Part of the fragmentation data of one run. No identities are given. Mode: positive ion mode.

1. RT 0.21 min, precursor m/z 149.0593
68.983 169
82.014 145
86.993 860
87.993 155
96.989 220
97.989 51
100.027 131
101.022 59
105.004 999
106.007 78
110.009 352
118.036 107
123.015 323
128.020 732
129.024 72
146.030 153

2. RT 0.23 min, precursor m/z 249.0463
72.082 166
101.009 641
102.011 94
103.008 106
111.005 96
113.009 204
119.020 746
120.021 136
121.017 104
129.003 768
130.004 72
131.019 471
132.020 111
137.031 253
141.005 112
143.020 540
144.018 114
147.014 999
148.016 124
149.012 129
149.029 133
154.087 191
155.021 168
156.024 81
156.100 73
159.015 140
161.029 502
163.030 82
165.025 90
171.016 129
173.029 311
175.027 68
185.030 88
189.025 71
198.114 377
216.124 539

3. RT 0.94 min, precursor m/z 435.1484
146.061 27
151.076 21
188.068 39
236.165 21
238.180 18
254.176 47
256.196 53
257.189 26
272.184 58
303.102 48
304.106 27
416.235 31
435.148 999

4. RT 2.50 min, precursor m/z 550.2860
238.176 23
256.191 999
257.196 127
419.056 22
550.286 324

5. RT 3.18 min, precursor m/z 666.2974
85.030 28
127.040 64
145.049 45
187.062 36
238.182 32
256.140 21
256.191 999
257.194 139
258.197 27
622.028 453
622.306 35
623.036 74
666.297 589

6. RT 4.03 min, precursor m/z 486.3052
86.095 15
159.093 16
176.096 15
199.179 16
227.177 21
288.236 21
306.245 51
307.245 17
324.259 90
325.257 27
366.262 36
450.280 18
468.296 114
469.297 41
486.308 999

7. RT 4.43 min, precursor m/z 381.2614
203.052 31
379.245 139
381.262 999

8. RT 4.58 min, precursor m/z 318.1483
87.041 51
232.113 999
233.115 152
318.149 380

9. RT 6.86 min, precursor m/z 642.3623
109.104 38
188.096 55
203.050 27
220.038 125
268.057 41
286.075 25
339.291 999
340.296 294

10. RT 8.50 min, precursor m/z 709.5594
196.864 45
353.267 999
354.275 218
379.226 38
379.283 808
380.287 149
381.293 45

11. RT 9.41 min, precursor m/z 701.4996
124.998 24
183.046 24
184.074 999
185.077 63
186.079 26
240.247 21
263.234 20
313.280 33
575.505 201
576.507 89
577.511 24
585.412 237
586.419 117
699.479 40
701.493 32

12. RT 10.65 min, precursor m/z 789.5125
184.074 53
237.223 33
311.258 999
312.262 213
313.265 37
455.216 28
511.281 44
533.274 91
547.476 306
548.475 100
549.484 59
599.498 32
600.501 53
601.515 40
602.509 29
602.543 29
662.607 34
787.534 141
789.513 688

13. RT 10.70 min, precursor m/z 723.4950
81.072 43
95.084 75
123.116 42
137.134 37
148.998 730
161.134 43
184.075 999
262.253 68
263.232 42
313.280 37
337.277 39
443.253 44
467.249 81
547.468 37
549.303 82
567.321 44
575.503 252
576.504 58
595.471 70
597.489 396
598.488 110
599.501 277
600.508 119
601.523 98
605.375 173
606.382 56
615.490 38
623.389 71
661.442 131
662.438 57
679.450 192
680.461 96
721.480 151
723.493 533

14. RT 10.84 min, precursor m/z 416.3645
107.049 24
122.072 32
123.077 23
149.096 20
150.069 369
151.076 999
152.080 148
163.074 22
177.090 75
191.108 256
192.113 24
416.366 409

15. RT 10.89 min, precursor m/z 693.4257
80.949 175
82.947 43
109.104 40
121.102 60
135.114 39
147.119 37
187.151 31
243.212 36
261.222 108
317.248 33
335.260 74
357.241 37
595.474 235
596.471 119
635.373 31
635.464 999
636.469 449
637.477 93
691.460 32

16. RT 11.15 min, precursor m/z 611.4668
311.257 80
335.264 47
611.463 999

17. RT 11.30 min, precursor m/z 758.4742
149.000 37
164.013 34
167.981 57
184.073 247
185.079 35
185.983 53
313.267 48
337.161 38
437.213 66
459.209 33
480.245 34
502.237 60
575.503 41
621.487 38
715.428 45
755.504 57
756.198 37
758.469 999

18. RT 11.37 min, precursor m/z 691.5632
148.998 81
222.161 32
595.476 19
625.479 18
691.563 999

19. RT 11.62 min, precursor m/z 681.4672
613.481 999
614.484 419
615.488 113

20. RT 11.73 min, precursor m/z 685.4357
553.328 6
685.435 999

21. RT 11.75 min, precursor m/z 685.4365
685.258 5
685.436 999

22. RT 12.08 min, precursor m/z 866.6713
533.257 10
592.266 29
593.273 40
594.280 9
866.669 999

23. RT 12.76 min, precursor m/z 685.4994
90.977 58
617.511 999
618.515 425
619.514 103
683.438 24

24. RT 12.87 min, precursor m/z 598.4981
100.078 33
109.100 74
121.101 40
126.129 160
133.102 30
158.967 45
168.138 80
189.164 46
226.948 54
246.222 999
247.225 191
578.478 35
580.502 34
596.381 30
596.485 111
598.500 201

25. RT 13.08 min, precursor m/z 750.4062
146.979 27
148.997 41
184.072 159
216.923 24
567.446 37
691.420 34
693.339 22
695.353 24
709.267 23
709.380 999
710.386 430
711.377 491
712.383 180
713.394 47
747.487 63
748.500 42

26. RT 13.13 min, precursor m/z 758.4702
120.968 30
164.009 48
167.980 55
184.074 556
185.077 39
185.991 29
186.077 12
216.926 26
226.952 59
301.213 38
323.195 22
352.902 24
415.224 22
437.204 72
459.191 18
480.249 60
481.258 16
502.228 61
503.226 19
599.507 27
621.488 58
622.484 12
687.426 14
715.425 29
719.464 42
720.472 14
755.537 45
756.539 19
758.472 999

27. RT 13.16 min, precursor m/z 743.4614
107.085 41
109.102 58
121.098 114
148.998 912
167.009 50
200.953 413
226.953 204
261.221 81
336.927 178
404.909 44
465.237 191
466.253 65
472.896 43
483.258 65
595.471 367
596.478 210
597.476 107
599.503 579
600.508 377
601.508 103
617.453 999
618.461 340
619.460 107
636.466 54
740.423 78
741.441 42
743.462 843

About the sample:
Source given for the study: food metagenome
Instrument: maXis
Material: food and beverage
Method: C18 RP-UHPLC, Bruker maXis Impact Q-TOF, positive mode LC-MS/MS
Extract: ethanol
Dataset: Global Foodomics dataset 3500
Accession: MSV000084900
